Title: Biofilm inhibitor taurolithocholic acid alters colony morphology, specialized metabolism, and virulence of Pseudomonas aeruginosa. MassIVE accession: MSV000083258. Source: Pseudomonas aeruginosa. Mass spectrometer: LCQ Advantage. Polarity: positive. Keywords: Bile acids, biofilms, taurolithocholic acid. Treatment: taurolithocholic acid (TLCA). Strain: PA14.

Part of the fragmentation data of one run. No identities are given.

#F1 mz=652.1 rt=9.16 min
313.9 = 50; 418.8 = 5; 427.0 = 24; 487.9 = 5; 599.1 = 5; 617.1 = 41; 634.2 = 100; 635.0 = 21

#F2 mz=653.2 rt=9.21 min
313.9 = 53; 315.0 = 9; 339.3 = 4; 419.0 = 6; 427.0 = 21; 617.2 = 31; 618.1 = 19; 634.3 = 74; 635.2 = 100; 636.1 = 12; 653.0 = 8

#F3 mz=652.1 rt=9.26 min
313.9 = 66; 418.9 = 5; 427.0 = 28; 487.9 = 8; 599.0 = 4; 617.1 = 47; 634.2 = 100; 635.1 = 23

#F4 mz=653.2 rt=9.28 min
314.0 = 42; 315.0 = 6; 419.0 = 5; 427.0 = 21; 428.0 = 7; 617.2 = 31; 618.2 = 11; 634.3 = 76; 635.2 = 100; 636.1 = 9

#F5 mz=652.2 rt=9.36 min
313.9 = 56; 418.9 = 6; 427.0 = 22; 487.9 = 4; 617.1 = 43; 634.2 = 100; 635.0 = 23

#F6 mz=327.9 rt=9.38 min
182.6 = 12; 196.7 = 5; 210.8 = 100; 214.9 = 40; 309.8 = 9; 327.8 = 5

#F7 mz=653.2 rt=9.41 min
314.0 = 47; 315.0 = 15; 339.2 = 6; 427.0 = 24; 428.1 = 9; 617.1 = 28; 618.1 = 16; 634.3 = 72; 635.1 = 100; 636.1 = 13

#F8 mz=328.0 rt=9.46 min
182.7 = 14; 210.7 = 100; 214.8 = 49; 309.8 = 7; 327.9 = 7

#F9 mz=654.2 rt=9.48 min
235.0 = 4; 314.0 = 26; 315.0 = 11; 316.0 = 10; 428.1 = 8; 429.0 = 15; 488.3 = 5; 492.1 = 9; 593.1 = 7; 618.0 = 16; 619.1 = 43; 635.2 = 23; 636.1 = 100; 637.0 = 31; 652.2 = 5; 654.1 = 8

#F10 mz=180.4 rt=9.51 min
91.2 = 8; 104.6 = 13; 122.8 = 18; 124.5 = 10; 147.5 = 5; 148.7 = 60; 152.9 = 29; 162.7 = 100; 165.2 = 7; 165.9 = 11; 166.7 = 4; 180.5 = 12

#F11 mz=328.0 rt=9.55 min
182.7 = 16; 210.7 = 100; 214.8 = 41; 309.8 = 8; 328.1 = 5

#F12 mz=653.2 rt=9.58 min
314.0 = 40; 315.0 = 12; 427.0 = 18; 428.0 = 6; 487.9 = 5; 617.1 = 28; 618.2 = 16; 634.3 = 77; 635.2 = 100; 636.1 = 17

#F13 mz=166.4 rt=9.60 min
104.9 = 26; 119.9 = 14; 120.6 = 19; 122.6 = 5; 130.8 = 9; 134.5 = 45; 138.7 = 10; 148.6 = 20; 151.0 = 4; 151.9 = 4; 152.6 = 100

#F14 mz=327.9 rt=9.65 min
182.8 = 13; 210.8 = 100; 214.8 = 40; 309.8 = 8; 327.9 = 10

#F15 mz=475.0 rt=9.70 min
135.8 = 6; 196.7 = 13; 260.6 = 9; 278.9 = 43; 352.1 = 6; 359.1 = 6; 359.9 = 100; 375.9 = 33; 377.9 = 5; 474.9 = 12

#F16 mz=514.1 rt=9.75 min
186.6 = 8; 196.8 = 5; 283.8 = 13; 354.9 = 9; 382.9 = 100; 400.9 = 11; 414.9 = 59; 496.1 = 17; 514.0 = 55

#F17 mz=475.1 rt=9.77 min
135.8 = 4; 196.6 = 13; 260.8 = 7; 278.9 = 45; 359.9 = 100; 375.8 = 35; 475.0 = 33

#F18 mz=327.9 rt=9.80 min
182.8 = 8; 210.7 = 100; 214.9 = 34; 250.7 = 4; 264.0 = 7; 309.8 = 17; 328.1 = 4

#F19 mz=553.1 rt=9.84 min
243.9 = 100; 310.1 = 5; 342.9 = 52; 406.9 = 6; 439.8 = 7; 536.1 = 11; 553.1 = 42

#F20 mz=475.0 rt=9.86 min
135.9 = 7; 196.7 = 15; 260.8 = 12; 278.9 = 51; 332.0 = 4; 359.8 = 100; 375.9 = 27; 474.9 = 10

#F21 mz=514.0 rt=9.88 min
186.7 = 7; 196.7 = 8; 283.9 = 7; 354.9 = 13; 382.9 = 100; 400.9 = 8; 414.9 = 42; 496.0 = 19; 514.0 = 68

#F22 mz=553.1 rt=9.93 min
243.9 = 100; 342.9 = 51; 407.0 = 5; 536.0 = 9; 553.0 = 52

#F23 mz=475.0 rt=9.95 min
135.9 = 5; 196.7 = 16; 260.8 = 7; 278.8 = 44; 359.9 = 100; 375.9 = 34; 475.0 = 15

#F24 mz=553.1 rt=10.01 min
243.9 = 100; 309.8 = 6; 342.9 = 52; 406.9 = 5; 440.0 = 6; 536.1 = 9; 553.0 = 63

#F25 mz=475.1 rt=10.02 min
196.7 = 11; 260.8 = 10; 278.9 = 52; 359.9 = 100; 375.9 = 27; 377.8 = 5; 474.9 = 21

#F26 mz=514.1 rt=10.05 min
186.7 = 4; 283.8 = 6; 354.9 = 7; 382.9 = 100; 400.9 = 10; 414.9 = 45; 496.0 = 15; 514.1 = 54

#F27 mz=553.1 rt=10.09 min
243.9 = 100; 309.8 = 10; 342.9 = 48; 535.0 = 4; 536.0 = 10; 553.0 = 48

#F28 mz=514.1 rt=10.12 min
196.8 = 4; 283.7 = 5; 355.0 = 9; 382.9 = 100; 400.9 = 10; 415.0 = 47; 496.0 = 13; 514.1 = 49

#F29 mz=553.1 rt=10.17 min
243.9 = 100; 309.9 = 8; 342.9 = 44; 407.0 = 5; 439.9 = 7; 536.2 = 10; 553.1 = 49

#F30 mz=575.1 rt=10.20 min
225.8 = 3; 244.8 = 3; 312.7 = 2; 313.9 = 1; 330.9 = 18; 428.0 = 11; 429.0 = 1; 442.1 = 1; 447.1 = 1; 448.3 = 1; 470.1 = 11; 490.1 = 1; 529.9 = 1; 531.1 = 3; 557.1 = 6; 558.2 = 12; 559.2 = 9; 575.2 = 100

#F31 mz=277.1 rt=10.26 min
83.8 = 6; 101.9 = 5; 129.8 = 12; 146.8 = 19; 189.8 = 7; 203.7 = 11; 210.7 = 13; 212.2 = 11; 220.2 = 4; 226.9 = 5; 243.9 = 34; 245.2 = 9; 253.9 = 33; 254.8 = 5; 268.2 = 100; 268.9 = 15

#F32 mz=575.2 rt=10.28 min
217.0 = 1; 225.8 = 4; 244.8 = 5; 313.0 = 3; 330.9 = 24; 428.0 = 11; 429.0 = 1; 470.0 = 15; 471.0 = 1; 489.6 = 2; 514.2 = 1; 531.2 = 3; 557.1 = 10; 558.1 = 9; 559.1 = 8; 575.2 = 100

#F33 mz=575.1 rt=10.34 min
225.7 = 4; 244.8 = 5; 312.9 = 3; 330.9 = 35; 428.0 = 22; 453.1 = 2; 469.4 = 2; 470.1 = 18; 531.2 = 3; 557.1 = 17; 558.2 = 8; 559.1 = 6; 575.2 = 100

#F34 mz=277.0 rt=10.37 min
83.7 = 5; 129.8 = 9; 146.8 = 17; 189.9 = 9; 196.8 = 12; 203.7 = 14; 210.6 = 11; 212.0 = 7; 226.8 = 9; 243.8 = 36; 253.9 = 19; 268.1 = 100; 269.0 = 8

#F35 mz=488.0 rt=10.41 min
146.8 = 7; 216.7 = 13; 243.9 = 100; 244.8 = 43; 340.9 = 80; 342.0 = 9; 469.9 = 7; 470.9 = 5; 487.8 = 22

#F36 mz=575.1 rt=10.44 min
225.9 = 6; 244.8 = 8; 312.9 = 4; 330.9 = 51; 428.0 = 24; 470.0 = 23; 530.9 = 3; 557.1 = 21; 558.2 = 17; 559.1 = 7; 575.2 = 100

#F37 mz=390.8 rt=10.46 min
112.4 = 4; 148.9 = 100; 166.1 = 8; 166.7 = 32; 260.3 = 16; 278.0 = 4; 278.7 = 70

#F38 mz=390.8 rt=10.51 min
148.9 = 100; 162.9 = 4; 166.7 = 47; 260.3 = 21; 278.6 = 66

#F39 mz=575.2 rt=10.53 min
225.8 = 9; 244.7 = 11; 313.9 = 3; 330.9 = 62; 341.8 = 3; 428.0 = 22; 429.0 = 4; 470.0 = 32; 471.0 = 4; 538.9 = 3; 556.3 = 3; 557.1 = 18; 558.1 = 14; 559.2 = 9; 575.2 = 100

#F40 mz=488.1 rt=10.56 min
146.8 = 5; 216.8 = 6; 243.9 = 100; 244.8 = 40; 341.0 = 72; 342.0 = 6; 470.1 = 7; 488.0 = 29

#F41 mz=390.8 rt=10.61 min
148.9 = 100; 166.7 = 48; 260.4 = 14; 278.6 = 78

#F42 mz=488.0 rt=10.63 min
146.7 = 9; 216.7 = 16; 243.9 = 100; 244.8 = 72; 340.9 = 86; 341.8 = 16; 470.0 = 8; 471.0 = 7; 478.0 = 4; 488.0 = 22

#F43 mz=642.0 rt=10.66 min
211.8 = 12; 283.8 = 4; 309.6 = 7; 326.8 = 100; 413.0 = 6; 451.6 = 5; 499.2 = 26; 510.0 = 6; 526.9 = 83; 557.5 = 8; 624.3 = 23; 625.0 = 7; 642.1 = 99

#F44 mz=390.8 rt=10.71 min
148.9 = 100; 166.6 = 69; 260.3 = 26; 277.9 = 4; 278.6 = 70

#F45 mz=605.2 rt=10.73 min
360.0 = 5; 360.8 = 5; 443.7 = 4; 462.1 = 7; 489.1 = 48; 490.0 = 100; 605.1 = 37

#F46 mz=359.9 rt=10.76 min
180.8 = 12; 200.6 = 19; 216.6 = 4; 228.8 = 100; 244.7 = 32; 253.5 = 4; 313.7 = 4; 324.9 = 6; 342.0 = 24; 359.9 = 11

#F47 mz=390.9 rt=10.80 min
148.9 = 100; 166.6 = 48; 260.2 = 17; 278.7 = 52

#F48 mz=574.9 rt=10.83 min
225.8 = 7; 313.0 = 7; 330.9 = 100; 363.5 = 7; 401.9 = 6; 428.0 = 70; 470.0 = 25; 488.1 = 8; 493.9 = 10; 515.5 = 10; 539.9 = 9; 551.8 = 11; 555.9 = 12; 557.1 = 23; 558.2 = 7; 559.1 = 13; 562.5 = 13; 575.3 = 86

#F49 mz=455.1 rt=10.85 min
182.9 = 12; 201.0 = 7; 210.6 = 17; 228.2 = 36; 228.9 = 100; 244.1 = 12; 246.7 = 93; 337.8 = 37; 374.3 = 16; 390.9 = 23; 395.6 = 13; 408.7 = 88; 411.0 = 7; 426.7 = 13; 427.7 = 9; 432.1 = 7; 436.9 = 59; 455.1 = 39

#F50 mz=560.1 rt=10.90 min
244.8 = 29; 315.9 = 25; 391.9 = 100; 412.9 = 7; 488.9 = 6; 542.1 = 9; 560.0 = 14

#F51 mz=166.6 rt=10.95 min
82.5 = 4; 104.9 = 10; 121.5 = 10; 133.6 = 6; 134.7 = 67; 147.8 = 27; 148.8 = 7; 149.6 = 8; 152.5 = 100; 166.7 = 40

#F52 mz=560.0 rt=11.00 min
244.8 = 27; 315.9 = 21; 391.9 = 100; 489.0 = 4; 541.9 = 11; 560.1 = 6

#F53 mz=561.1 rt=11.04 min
244.9 = 27; 246.0 = 5; 316.0 = 34; 316.9 = 10; 392.0 = 100; 393.0 = 46; 542.1 = 12; 543.1 = 5; 561.1 = 7

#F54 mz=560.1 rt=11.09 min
244.8 = 28; 315.9 = 21; 391.9 = 100; 542.0 = 9; 560.0 = 11

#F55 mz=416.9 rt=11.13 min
154.7 = 8; 172.8 = 42; 232.9 = 4; 244.8 = 33; 262.9 = 13; 269.7 = 49; 273.6 = 6; 284.8 = 4; 301.8 = 100; 370.7 = 10; 381.2 = 12; 382.9 = 4; 398.8 = 67; 399.9 = 6; 416.9 = 30

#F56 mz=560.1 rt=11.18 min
244.8 = 39; 315.9 = 21; 391.9 = 100; 413.0 = 4; 541.9 = 7; 560.0 = 12

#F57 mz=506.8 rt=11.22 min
159.6 = 4; 208.8 = 6; 244.9 = 48; 262.7 = 14; 282.9 = 7; 327.8 = 5; 343.9 = 4; 357.0 = 5; 388.9 = 5; 392.0 = 100; 394.1 = 5; 398.0 = 20; 399.8 = 7; 442.9 = 28; 450.1 = 4; 488.9 = 46; 489.5 = 7; 493.9 = 5

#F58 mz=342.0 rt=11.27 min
182.7 = 9; 210.7 = 100; 228.9 = 73; 323.8 = 5; 341.9 = 12

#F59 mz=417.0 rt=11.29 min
154.7 = 5; 172.8 = 8; 244.8 = 5; 262.9 = 12; 270.0 = 4; 273.7 = 8; 301.8 = 100; 398.9 = 11; 417.0 = 5

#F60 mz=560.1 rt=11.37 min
244.9 = 29; 315.9 = 27; 391.9 = 100; 412.8 = 8; 489.0 = 4; 541.9 = 10; 560.1 = 12

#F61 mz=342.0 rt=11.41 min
182.7 = 10; 210.7 = 100; 228.9 = 76; 323.8 = 6; 342.0 = 11

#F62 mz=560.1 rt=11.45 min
244.9 = 29; 315.9 = 32; 391.9 = 100; 413.0 = 6; 542.0 = 10; 560.0 = 12

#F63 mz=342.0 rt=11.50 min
182.8 = 14; 210.7 = 100; 228.9 = 80; 323.9 = 11; 341.9 = 9

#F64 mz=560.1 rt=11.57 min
244.8 = 28; 315.9 = 25; 391.9 = 100; 413.0 = 5; 542.0 = 10; 560.0 = 10

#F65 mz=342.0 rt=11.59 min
182.7 = 11; 210.8 = 100; 228.9 = 78; 323.9 = 11; 342.0 = 11

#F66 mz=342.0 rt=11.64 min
182.7 = 15; 210.7 = 100; 228.9 = 72; 323.8 = 5; 341.9 = 11

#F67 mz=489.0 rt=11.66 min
210.8 = 9; 260.7 = 11; 278.8 = 46; 373.8 = 100; 375.9 = 16; 489.0 = 9

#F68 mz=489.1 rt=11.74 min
210.7 = 13; 260.7 = 5; 278.8 = 42; 373.8 = 100; 375.9 = 15; 489.0 = 17

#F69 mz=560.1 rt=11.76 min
244.9 = 32; 315.9 = 28; 391.3 = 6; 391.9 = 100; 412.9 = 5; 542.0 = 7; 560.1 = 15

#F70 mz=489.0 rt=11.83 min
210.8 = 14; 260.9 = 7; 278.8 = 38; 373.9 = 100; 375.8 = 21; 489.1 = 13

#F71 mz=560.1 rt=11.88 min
244.9 = 25; 315.9 = 34; 391.9 = 100; 393.2 = 4; 412.7 = 6; 413.4 = 5; 541.8 = 12; 560.1 = 10

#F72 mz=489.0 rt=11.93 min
210.6 = 9; 260.8 = 7; 278.8 = 42; 373.9 = 100; 375.8 = 14; 489.0 = 12

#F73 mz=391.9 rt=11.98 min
112.7 = 7; 148.9 = 100; 162.8 = 6; 166.6 = 57; 259.9 = 14; 260.5 = 28; 277.8 = 4; 278.7 = 98

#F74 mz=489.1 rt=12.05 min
210.7 = 11; 260.8 = 8; 262.0 = 4; 278.8 = 48; 326.1 = 4; 373.9 = 100; 375.9 = 12; 416.5 = 4; 425.0 = 4; 489.1 = 23
